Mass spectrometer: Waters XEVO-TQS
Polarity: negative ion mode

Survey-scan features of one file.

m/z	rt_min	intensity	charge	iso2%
324.961	0.66	1.1e7	-	-
324.705	0.66	9.8e6	-	-
311.005	0.66	9.8e6	-	-
311.133	0.66	9.1e6	-	-
165.874	0.66	8.6e6	-	-
325.345	0.66	8.5e6	-	-
311.070	0.66	8.3e6	-	-
324.769	0.66	7.6e6	-	-
324.897	0.66	7.0e6	-	-
310.685	0.66	6.9e6	-	-
166.002	0.66	6.7e6	-	-
134.823	0.66	5.0e6	-	-
172.148	0.66	4.9e6	-	-
168.947	0.66	4.0e6	-	-
198.781	0.66	3.6e6	-	-
169.075	0.66	3.1e6	-	-
297.050	0.70	1.2e7	-	-
268.946	0.70	1.2e7	-	-
296.922	0.70	1.2e7	-	-
269.138	0.70	1.2e7	-	-
297.306	0.70	1.2e7	-	-
296.730	0.70	1.2e7	-	-
256.590	0.70	1.1e7	-	-
297.434	0.70	1.1e7	-	-
269.266	0.70	1.0e7	-	-
240.970	0.70	1.0e7	-	-
268.754	0.70	1.0e7	-	-
240.778	0.70	1.0e7	-	-
241.098	0.70	9.8e6	-	-
241.226	0.70	9.8e6	-	-
241.034	0.70	9.4e6	-	-
297.370	0.70	8.9e6	-	-
241.162	0.70	8.6e6	-	-
269.074	0.70	8.3e6	-	-
270.995	0.70	6.5e6	-	-
299.226	0.70	6.2e6	-	-
240.714	0.70	6.0e6	-	-
165.682	0.70	6.0e6	-	-
256.718	0.70	5.9e6	-	-
298.842	0.70	5.3e6	-	-
171.828	0.75	7.0e6	-	-
171.956	0.75	6.0e6	-	-
171.764	0.75	5.3e6	-	-
147.179	0.90	5.8e6	-	-
146.731	0.90	5.6e6	-	-
200.894	0.90	4.7e6	-	-
179.511	0.90	4.7e6	-	-
146.475	0.90	4.1e6	-	-
114.656	0.90	3.8e6	-	-
180.215	0.90	3.2e6	-	-
180.087	0.90	3.1e6	-	-
201.214	0.90	2.9e6	-	-
238.793	0.90	2.4e6	-	-
61.579	0.94	1.2e7	-	-
62.219	0.94	1.2e7	-	-
178.486	0.94	1.2e7	-	-
254.670	0.94	1.2e7	-	-
255.502	0.94	1.1e7	-	-
116.833	0.94	1.0e7	-	-
283.478	0.94	1.0e7	-	-
61.515	0.94	1.0e7	-	-
150.957	0.94	9.8e6	-	-
62.283	0.94	9.2e6	-	-
283.542	0.94	9.1e6	-	-
116.961	0.94	8.8e6	-	-
172.788	0.94	8.8e6	-	-
255.566	0.94	8.7e6	-	-
172.916	0.94	8.7e6	-	-
151.213	0.94	8.5e6	-	-
116.769	0.94	7.8e6	-	-
141.225	0.94	7.7e6	-	-
172.852	0.94	7.0e6	-	-
116.640	0.94	6.9e6	-	-
117.025	0.94	6.9e6	-	-
172.724	0.94	6.8e6	-	-
172.660	0.94	6.6e6	-	-
140.585	0.94	6.4e6	-	-
172.532	0.94	6.2e6	-	-
146.795	0.94	5.9e6	-	-
174.965	0.94	5.5e6	-	-
338.981	0.94	5.4e6	-	-
146.859	0.94	5.3e6	-	-
116.512	0.94	5.1e6	-	-
154.926	0.94	5.0e6	-	-
116.576	0.94	4.7e6	-	-
117.217	0.94	4.7e6	-	-
154.862	0.94	4.6e6	-	-
116.448	0.94	4.5e6	-	-
147.115	0.94	4.4e6	-	-
175.029	0.94	4.4e6	-	-
498.311	0.94	4.3e6	-	-
256.526	0.94	4.0e6	-	-
265.041	0.94	4.0e6	-	-
154.734	0.94	3.8e6	-	-
338.917	0.94	3.8e6	-	-
172.468	0.94	3.7e6	-	-
264.913	0.94	3.7e6	-	-
173.172	0.94	3.7e6	-	-
146.539	0.94	3.6e6	-	-
94.872	0.94	3.6e6	-	-
